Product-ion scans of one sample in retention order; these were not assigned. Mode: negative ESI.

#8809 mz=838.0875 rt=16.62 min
m/z, intensité
60.943, 100
110.847, 33
142.158, 38
283.264, 45
284.270, 56
301.706, 62
354.962, 37
389.846, 32
443.991, 35
701.795, 40
838.091, 84

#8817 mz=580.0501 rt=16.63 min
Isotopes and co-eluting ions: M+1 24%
m/z, intensité
57.030, 1
222.839, 1
367.037, 8
491.043, 1
516.878, 1
559.035, 2
560.043, 2
580.050, 100

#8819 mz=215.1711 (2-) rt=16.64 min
m/z, intensité
60.946, 8
60.949, 3
61.987, 5
116.995, 6
122.893, 4
125.096, 4
125.872, 100
126.880, 7
128.995, 10
147.005, 4
149.485, 3
153.128, 5
157.863, 27
159.042, 7
166.992, 20
167.009, 4
170.871, 3
182.296, 3
182.860, 36
194.987, 34
195.006, 7
197.117, 7

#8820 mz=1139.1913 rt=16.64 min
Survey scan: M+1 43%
m/z, intensité
86.027, 23
104.933, 28
180.005, 23
196.866, 24
235.849, 25
263.177, 22
344.142, 24
702.182, 43
1139.180, 100

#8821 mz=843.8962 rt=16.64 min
m/z, intensité
60.939, 27
60.942, 67
80.007, 27
128.851, 34
464.512, 29
544.973, 31
702.150, 72
843.889, 100

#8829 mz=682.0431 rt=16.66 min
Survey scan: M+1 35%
m/z, intensité
92.995, 4
143.011, 18
178.841, 4
213.014, 33
219.107, 11
229.009, 4
312.754, 3
453.034, 100
650.058, 6
682.040, 39

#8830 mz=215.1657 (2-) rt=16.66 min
m/z, intensité
60.784, 5
60.787, 6
99.925, 5
111.335, 4
116.994, 4
122.894, 6
125.872, 100
126.881, 4
128.995, 10
153.128, 6
157.863, 26
159.042, 8
164.996, 5
166.992, 20
167.009, 5
170.871, 5
171.101, 4
182.859, 34
194.988, 32
195.006, 7
197.119, 6
215.167, 4

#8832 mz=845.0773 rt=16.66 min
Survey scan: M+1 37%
m/z, intensité
121.864, 28
149.928, 27
218.962, 100
224.162, 26
302.279, 27
741.353, 31
741.502, 29
785.616, 31
845.076, 68

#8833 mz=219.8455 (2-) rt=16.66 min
m/z, intensité
125.872, 1
129.867, 2
143.898, 1
158.886, 1
159.893, 2
160.842, 17
160.892, 1
161.857, 1
166.866, 1
184.876, 1
201.834, 2
201.880, 1
202.887, 2
219.845, 100

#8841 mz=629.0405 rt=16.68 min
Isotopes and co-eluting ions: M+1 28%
m/z, intensité
72.882, 1
213.942, 1
378.362, 1
397.376, 1
501.018, 2
577.642, 1
609.030, 2
626.453, 2
629.039, 100

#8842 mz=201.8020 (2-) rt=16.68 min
m/z, intensité
159.893, 27
164.836, 100
166.833, 31
201.802, 80

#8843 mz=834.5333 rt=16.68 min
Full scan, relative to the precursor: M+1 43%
m/z, intensité
60.944, 24
60.947, 16
78.958, 30
152.995, 51
283.265, 100
419.260, 22
702.119, 30
739.215, 18

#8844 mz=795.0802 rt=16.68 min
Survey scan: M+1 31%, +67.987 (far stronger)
m/z, intensité
60.945, 88
108.003, 34
152.082, 34
367.761, 29
701.926, 34
702.303, 29
795.073, 100

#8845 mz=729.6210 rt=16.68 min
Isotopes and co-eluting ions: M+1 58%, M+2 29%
m/z, intensité
60.941, 100
84.012, 41
194.052, 41
336.672, 39
505.921, 39
701.979, 76

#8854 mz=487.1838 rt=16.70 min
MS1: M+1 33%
m/z, intensité
73.040, 73
85.040, 5
147.160, 4
173.057, 9
207.846, 4
219.092, 21
259.107, 100
413.328, 4
426.992, 7
446.995, 5
476.571, 4
487.183, 62

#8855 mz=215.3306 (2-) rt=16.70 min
m/z, intensité
99.925, 5
116.996, 3
125.873, 100
126.880, 8
128.995, 7
157.863, 28
159.042, 6
166.992, 15
170.871, 4
182.860, 23
194.987, 23
195.007, 9
197.118, 5
219.094, 12

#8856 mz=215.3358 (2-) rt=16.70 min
m/z, intensité
60.761, 5
116.995, 4
125.872, 100
126.881, 7
128.995, 9
133.931, 3
153.128, 4
157.863, 28
166.992, 13
170.870, 4
182.859, 23
194.987, 27
195.007, 7
197.118, 5

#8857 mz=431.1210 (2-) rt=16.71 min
m/z, intensité
54.038, 4
58.162, 4
60.759, 8
60.762, 5
64.577, 4
125.096, 5
129.956, 4
143.049, 8
171.055, 5
173.058, 49
199.037, 66
215.937, 20
215.963, 24
231.011, 9
231.075, 100
301.659, 7
350.992, 6
370.995, 8
390.993, 17
411.007, 20
412.013, 5
431.122, 16

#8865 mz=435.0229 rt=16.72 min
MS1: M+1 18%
m/z, intensité
60.950, 1
60.953, 1
307.002, 1
327.008, 2
347.013, 2
367.017, 1
374.988, 1
395.001, 1
415.014, 2
435.023, 100

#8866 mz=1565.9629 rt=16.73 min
m/z, intensité
219.071, 100
570.466, 31
1405.997, 26
1424.924, 31

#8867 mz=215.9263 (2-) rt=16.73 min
m/z, intensité
61.988, 3
125.872, 100
126.880, 9
157.863, 32
170.871, 5
172.993, 9
219.045, 4
219.080, 4

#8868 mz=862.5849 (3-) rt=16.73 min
m/z, intensité
219.072, 100

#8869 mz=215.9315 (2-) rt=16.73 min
m/z, intensité
61.987, 3
122.894, 4
125.872, 100
126.881, 5
157.863, 27
170.871, 4
172.992, 5
219.062, 10

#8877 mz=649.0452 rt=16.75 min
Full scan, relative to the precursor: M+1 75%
m/z, intensité
53.918, 1
60.945, 2
180.966, 1
213.015, 4
326.999, 1
347.012, 2
367.019, 2
387.024, 2
434.959, 2
435.023, 21
580.048, 2
628.047, 1
629.044, 3
649.046, 100

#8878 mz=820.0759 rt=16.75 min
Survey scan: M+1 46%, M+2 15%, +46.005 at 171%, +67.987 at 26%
m/z, intensité
60.940, 13
60.944, 24
70.027, 12
206.116, 12
291.836, 13
702.017, 14
820.073, 100

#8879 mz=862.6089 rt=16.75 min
m/z, intensité
213.015, 100
448.279, 75

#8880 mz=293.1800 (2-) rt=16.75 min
m/z, intensité
60.951, 3
96.959, 53
193.160, 2
233.003, 2
252.988, 6
272.997, 5
293.180, 100
301.715, 2

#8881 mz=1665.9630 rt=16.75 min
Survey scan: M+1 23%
m/z, intensité
160.613, 30
221.512, 29
301.649, 45
373.129, 29
684.389, 31
712.145, 100
1498.150, 30

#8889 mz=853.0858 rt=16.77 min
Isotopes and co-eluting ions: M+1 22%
m/z, intensité
60.945, 33
175.849, 11
193.196, 12
213.014, 19
301.710, 23
472.003, 11
596.533, 11
613.906, 12
701.431, 27
782.036, 14
853.087, 100

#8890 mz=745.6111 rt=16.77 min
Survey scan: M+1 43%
m/z, intensité
59.620, 17
60.656, 21
87.186, 16
104.821, 15
163.140, 16
217.393, 100
281.252, 32

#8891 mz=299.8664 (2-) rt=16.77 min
m/z, intensité
60.872, 4
68.995, 6
112.985, 23
187.942, 6
215.245, 9
215.272, 21
219.846, 21
221.843, 42
242.920, 3
246.869, 11
248.866, 18
260.884, 15
261.893, 46
262.882, 29
263.890, 100

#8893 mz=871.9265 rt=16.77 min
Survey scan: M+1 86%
m/z, intensité
60.940, 47
60.943, 78
88.114, 34
175.939, 36
693.286, 39
702.640, 79
702.762, 44
767.909, 36
871.915, 100

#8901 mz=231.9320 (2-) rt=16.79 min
m/z, intensité
60.950, 7
84.938, 21
85.946, 6
99.925, 100
100.933, 34
113.941, 8
115.920, 65
116.928, 46
127.870, 30
128.928, 5
129.936, 30
141.936, 7
142.943, 31
143.952, 41
144.923, 27
147.946, 12
157.931, 11
159.860, 10
175.941, 98
186.934, 52
187.942, 69
218.924, 9

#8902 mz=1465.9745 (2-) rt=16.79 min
m/z, intensité
102.734, 18
126.509, 18
170.409, 16
218.109, 100
345.580, 19
554.482, 18

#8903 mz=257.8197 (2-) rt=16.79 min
m/z, intensité
219.845, 44
221.842, 100

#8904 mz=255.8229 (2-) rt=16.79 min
m/z, intensité
219.846, 100

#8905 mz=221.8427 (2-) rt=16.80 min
m/z, intensité
60.596, 1
99.924, 1
115.919, 1
118.899, 1
121.028, 2
145.899, 1
154.992, 2
160.885, 1
161.894, 2
162.839, 23
176.837, 4
176.904, 1
177.913, 1
203.832, 2
203.875, 1
204.883, 1
218.890, 1
218.915, 2
219.846, 1
221.842, 100

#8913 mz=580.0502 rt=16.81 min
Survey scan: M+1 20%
m/z, intensité
191.787, 1
247.076, 1
367.035, 10
387.028, 1
491.050, 1
511.044, 1
559.039, 2
560.043, 2
580.050, 100

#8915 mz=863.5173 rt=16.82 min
m/z, intensité
65.931, 20
108.905, 18
154.902, 20
213.015, 62
219.103, 100
313.301, 23
778.658, 26

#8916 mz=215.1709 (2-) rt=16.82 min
m/z, intensité
60.590, 3
70.253, 4
79.058, 3
115.920, 4
116.995, 5
125.872, 100
126.880, 6
128.995, 10
153.128, 7
157.862, 33
159.042, 7
162.375, 3
166.992, 19
167.008, 4
170.945, 4
171.102, 3
182.859, 34
194.987, 37
195.006, 8
197.118, 7
219.090, 14

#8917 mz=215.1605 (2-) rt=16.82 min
m/z, intensité
60.588, 4
60.591, 4
67.478, 3
116.995, 4
122.893, 5
125.872, 100
126.880, 8
128.995, 8
153.128, 4
157.863, 31
159.043, 6
164.996, 3
166.992, 18
182.859, 35
194.987, 30
195.006, 8
197.118, 4
197.561, 3
219.086, 16

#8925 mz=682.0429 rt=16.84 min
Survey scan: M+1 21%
m/z, intensité
116.043, 3
133.965, 3
143.011, 22
190.106, 3
191.172, 3
213.014, 35
219.087, 9
219.113, 6
229.009, 5
239.011, 6
256.716, 3
453.033, 100
495.729, 4
650.052, 9
682.041, 48

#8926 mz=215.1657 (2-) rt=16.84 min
m/z, intensité
60.943, 7
61.033, 3
78.918, 3
116.995, 5
125.872, 100
126.880, 8
128.995, 10
153.128, 3
157.863, 30
159.042, 9
164.996, 3
166.992, 18
171.103, 4
182.860, 25
186.999, 5
194.988, 36
195.006, 6
197.118, 6
211.114, 3
215.167, 4

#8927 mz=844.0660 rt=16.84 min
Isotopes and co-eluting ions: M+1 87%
m/z, intensité
60.946, 100
96.004, 36
701.873, 39
702.004, 76

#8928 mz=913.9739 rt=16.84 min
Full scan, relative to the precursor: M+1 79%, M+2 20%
m/z, intensité
95.085, 30
96.864, 30
118.069, 32
218.958, 100
218.983, 57
477.670, 36
748.601, 32
913.962, 98

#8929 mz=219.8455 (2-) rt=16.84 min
m/z, intensité
129.866, 2
143.898, 1
158.885, 1
159.894, 2
160.842, 20
161.857, 1
184.876, 1
187.889, 1
201.835, 3
201.880, 1
202.887, 2
219.845, 100

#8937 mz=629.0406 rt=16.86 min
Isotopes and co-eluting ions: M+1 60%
m/z, intensité
68.996, 1
113.874, 1
114.871, 1
317.848, 2
368.013, 2
461.005, 2
609.028, 3
629.040, 100

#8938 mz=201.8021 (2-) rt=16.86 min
m/z, intensité
159.893, 31
164.836, 100
166.833, 32
201.802, 84
215.759, 4

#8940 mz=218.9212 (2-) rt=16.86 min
m/z, intensité
60.943, 14
60.946, 7
61.987, 7
129.867, 16
134.194, 7
142.897, 10
142.991, 8
154.992, 12
158.893, 14
159.893, 8
160.842, 100
170.987, 28
174.989, 60
175.038, 11
178.992, 30
184.877, 10
186.888, 11
190.993, 16
198.982, 36
199.000, 46
201.835, 15
201.880, 9

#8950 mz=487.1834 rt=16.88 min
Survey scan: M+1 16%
m/z, intensité
73.040, 68
78.960, 4
85.040, 7
110.033, 4
160.843, 5
173.057, 8
199.964, 4
219.086, 16
231.931, 4
245.961, 4
259.107, 100
301.114, 4
310.078, 4
406.990, 4
426.983, 5
487.184, 56

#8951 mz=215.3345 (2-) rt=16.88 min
m/z, intensité
60.591, 4
116.995, 4
125.872, 100
126.880, 7
128.995, 5
153.128, 4
157.863, 29
159.042, 4
166.993, 10
170.872, 5
182.858, 17
194.987, 18
195.006, 6
219.095, 11

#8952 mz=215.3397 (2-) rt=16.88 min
m/z, intensité
116.995, 3
125.872, 100
126.880, 8
127.870, 4
128.995, 5
153.128, 5
157.863, 32
159.042, 6
166.993, 17
170.871, 6
182.859, 21
194.987, 25
195.006, 4
219.089, 11

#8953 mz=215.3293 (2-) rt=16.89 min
m/z, intensité
99.925, 3
116.995, 4
125.872, 100
126.880, 7
128.995, 7
153.128, 5
157.862, 32
159.042, 4
166.993, 15
170.871, 3
182.859, 20
194.988, 21
195.008, 6
219.066, 5
219.092, 7

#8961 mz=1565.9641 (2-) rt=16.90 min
m/z, intensité
108.199, 8
114.849, 8
175.698, 9
215.934, 100
231.133, 10

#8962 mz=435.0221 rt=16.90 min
m/z, intensité
60.945, 1
292.844, 1
307.000, 1
327.006, 2
347.010, 2
354.988, 1
367.016, 1
374.991, 1
395.008, 1
415.016, 2
435.023, 100

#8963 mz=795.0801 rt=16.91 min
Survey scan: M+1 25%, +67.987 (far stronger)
m/z, intensité
218.757, 50
353.916, 38
574.132, 34
795.078, 100

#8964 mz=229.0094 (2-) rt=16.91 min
m/z, intensité
60.946, 2
80.916, 28
92.995, 2
99.918, 1
99.925, 7
100.925, 8
125.872, 6
142.993, 2
157.862, 2
161.001, 1
178.991, 1
180.990, 1
181.007, 2
185.058, 1
188.996, 3
204.884, 3
208.984, 1
209.003, 4
211.132, 1
229.010, 100
246.806, 2
247.802, 1

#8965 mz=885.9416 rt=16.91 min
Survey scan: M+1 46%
m/z, intensité
357.922, 59
486.859, 56
727.354, 55
885.931, 100

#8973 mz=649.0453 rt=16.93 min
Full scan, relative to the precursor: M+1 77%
m/z, intensité
60.942, 3
206.012, 1
213.015, 2
347.012, 2
387.024, 2
435.024, 18
528.456, 1
580.054, 3
629.039, 3
649.046, 100

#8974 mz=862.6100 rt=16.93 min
m/z, intensité
60.943, 44
60.946, 66
130.906, 36
213.014, 100
258.019, 50
435.025, 58
506.325, 41
702.447, 50
702.565, 62

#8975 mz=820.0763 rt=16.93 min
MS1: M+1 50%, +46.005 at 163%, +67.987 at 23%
m/z, intensité
60.945, 43
402.380, 14
703.130, 27
725.069, 15
820.070, 100

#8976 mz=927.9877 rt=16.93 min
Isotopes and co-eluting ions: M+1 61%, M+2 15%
m/z, intensité
84.925, 23
307.928, 23
401.868, 24
598.475, 22
702.800, 39
927.987, 100

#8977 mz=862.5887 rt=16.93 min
m/z, intensité
193.009, 11
213.014, 100
327.007, 4
347.012, 17
367.018, 22
385.011, 4
387.025, 14
405.017, 6
407.033, 4
434.026, 10
435.023, 35
475.038, 4
580.052, 10
629.039, 4
649.049, 5
650.053, 6
682.045, 6

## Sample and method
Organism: Danio rerio
MS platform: Thermo Q Exactive HF-X Orbitrap
Sample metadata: material: muscle; time: 4 weeks; method: reversed phase C18, positive/negative switching, lipidomics; genotype: wild type; chromatography: Reversed phase; ACQUITY UPLC BEH C18 (100 x 2.1mm,1.7um)
Title: Lipidomics of Tango2 Deficient and Wildtype Zebrafish Muscle Tissue
